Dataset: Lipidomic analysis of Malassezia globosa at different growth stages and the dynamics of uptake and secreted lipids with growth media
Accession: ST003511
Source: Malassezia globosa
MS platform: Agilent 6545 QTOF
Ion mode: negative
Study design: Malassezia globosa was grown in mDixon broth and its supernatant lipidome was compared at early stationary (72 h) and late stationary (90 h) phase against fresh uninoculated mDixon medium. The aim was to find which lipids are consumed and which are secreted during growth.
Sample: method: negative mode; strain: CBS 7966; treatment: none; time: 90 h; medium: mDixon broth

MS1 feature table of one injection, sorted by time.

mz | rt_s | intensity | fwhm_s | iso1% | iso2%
134.894 | 1539 | 1.6e3 | 3 | - | -
247.061 | 1539 | 9.0e2 | 5 | - | -
174.007 | 1539 | 8.3e2 | 5 | - | -
165.001 | 1540 | 1.1e3 | 2 | - | -
117.000 | 1540 | 1.0e3 | 11 | - | -
187.004 | 1541 | 1.5e3 | 3 | - | -
357.987 | 1541 | 1.4e3 | 4 | - | -
190.019 | 1541 | 8.3e2 | 10 | - | -
224.029 | 1542 | 1.4e3 | 5 | - | -
319.100 | 1542 | 8.7e2 | 2 | - | -
415.311 | 1544 | 1.1e3 | 6 | - | -
233.009 | 1544 | 1.0e3 | 3 | - | -
217.054 | 1545 | 1.3e3 | 11 | - | -
177.002 | 1545 | 1.3e3 | 5 | - | -
170.989 | 1545 | 8.6e2 | 5 | - | -
128.999 | 1546 | 1.7e3 | 9 | - | -
275.058 | 1547 | 1.1e3 | 6 | - | -
175.003 | 1547 | 1.3e3 | 4 | - | -
415.320 | 1547 | 1.1e3 | 2 | - | -
200.059 | 1547 | 1.2e3 | 6 | - | -
452.923 | 1548 | 1.2e3 | 4 | - | -
102.957 | 1548 | 1.5e3 | 2 | - | -
161.063 | 1549 | 1.4e3 | 2 | - | -
170.833 | 1549 | 1.1e3 | 3 | - | -
176.005 | 1549 | 9.1e2 | 3 | - | -
225.026 | 1549 | 8.9e2 | 5 | - | -
202.002 | 1552 | 9.1e2 | 4 | - | -
129.002 | 1553 | 1.5e3 | 3 | - | -
154.974 | 1554 | 8.4e2 | 8 | - | -
357.987 | 1554 | 1.1e3 | 6 | - | -
315.076 | 1555 | 1.0e3 | 4 | - | -
102.061 | 1556 | 9.9e2 | 6 | - | -
264.056 | 1557 | 1.0e3 | 5 | - | -
415.321 | 1558 | 1.4e3 | 2 | - | -
157.012 | 1558 | 9.7e2 | 2 | - | -
167.038 | 1558 | 9.1e2 | 5 | - | -
134.894 | 1558 | 1.3e3 | 11 | - | -
202.999 | 1558 | 1.2e3 | 2 | - | -
190.004 | 1559 | 1.2e3 | 2 | - | -
446.320 | 1560 | 9.1e2 | 5 | - | -
238.931 | 1560 | 8.7e2 | 5 | - | -
242.176 | 1560 | 1.4e3 | 2 | - | -
113.989 | 1560 | 9.3e2 | 3 | - | -
233.009 | 1560 | 9.0e2 | 16 | - | -
479.288 | 1561 | 8.9e2 | 3 | - | -
113.002 | 1561 | 1.5e3 | 24 | - | -
175.004 | 1561 | 1.3e3 | 3 | - | -
241.057 | 1562 | 1.2e3 | 6 | - | -
271.988 | 1562 | 9.6e2 | 5 | - | -
206.056 | 1563 | 1.0e3 | 4 | - | -
129.000 | 1564 | 1.3e3 | 10 | - | -
157.014 | 1564 | 9.8e2 | 3 | - | -
415.320 | 1565 | 1.3e3 | 3 | - | -
218.993 | 1565 | 8.6e2 | 3 | - | -
166.042 | 1566 | 9.5e2 | 6 | - | -
220.053 | 1566 | 9.1e2 | 10 | - | -
143.901 | 1566 | 8.5e2 | 7 | - | -
103.002 | 1566 | 1.7e3 | 7 | - | -
161.005 | 1566 | 8.6e2 | 3 | - | -
358.983 | 1567 | 1.5e3 | 10 | - | -
203.000 | 1567 | 8.8e2 | 13 | - | -
129.005 | 1567 | 1.1e3 | 2 | - | -
175.003 | 1568 | 1.2e3 | 7 | - | -
315.077 | 1570 | 9.8e2 | 5 | - | -
415.314 | 1570 | 1.5e3 | 16 | - | -
119.052 | 1570 | 9.8e2 | 4 | - | -
265.052 | 1570 | 1.6e3 | 2 | - | -
128.001 | 1570 | 1.2e3 | 4 | - | -
129.004 | 1571 | 9.0e2 | 3 | - | -
180.973 | 1571 | 1.2e3 | 4 | - | -
113.004 | 1572 | 9.6e2 | 3 | - | -
187.003 | 1572 | 1.6e3 | 3 | - | -
337.206 | 1572 | 1.4e3 | 3 | - | -
117.000 | 1572 | 9.2e2 | 7 | - | -
247.062 | 1572 | 9.2e2 | 5 | - | -
357.985 | 1573 | 8.3e2 | 4 | - | -
217.997 | 1573 | 8.6e2 | 2 | - | -
128.999 | 1574 | 1.4e3 | 15 | - | -
982.990 | 1575 | 1.7e3 | 7 | - | -
191.015 | 1575 | 8.3e2 | 6 | - | -
167.038 | 1577 | 9.3e2 | 2 | - | -
747.618 | 1578 | 9.4e2 | 10 | - | -
161.062 | 1579 | 9.4e2 | 2 | - | -
393.174 | 1579 | 9.4e2 | 8 | - | -
149.010 | 1579 | 1.7e3 | 2 | - | -
190.003 | 1580 | 1.0e3 | 2 | - | -
117.000 | 1580 | 9.9e2 | 3 | - | -
170.833 | 1581 | 9.3e2 | 12 | - | -
306.920 | 1582 | 9.3e2 | 3 | - | -
489.311 | 1584 | 8.7e2 | 5 | - | -
225.025 | 1585 | 8.7e2 | 8 | - | -
146.012 | 1585 | 8.5e2 | 8 | - | -
177.002 | 1586 | 1.2e3 | 4 | - | -
458.317 | 1586 | 1.0e3 | 7 | - | -
114.005 | 1587 | 1.1e3 | 3 | - | -
147.009 | 1587 | 1.2e3 | 4 | - | -
102.956 | 1588 | 1.3e3 | 3 | - | -
147.064 | 1588 | 8.6e2 | 8 | - | -
217.054 | 1588 | 8.6e2 | 6 | - | -
454.291 | 1589 | 1.0e3 | 4 | - | -
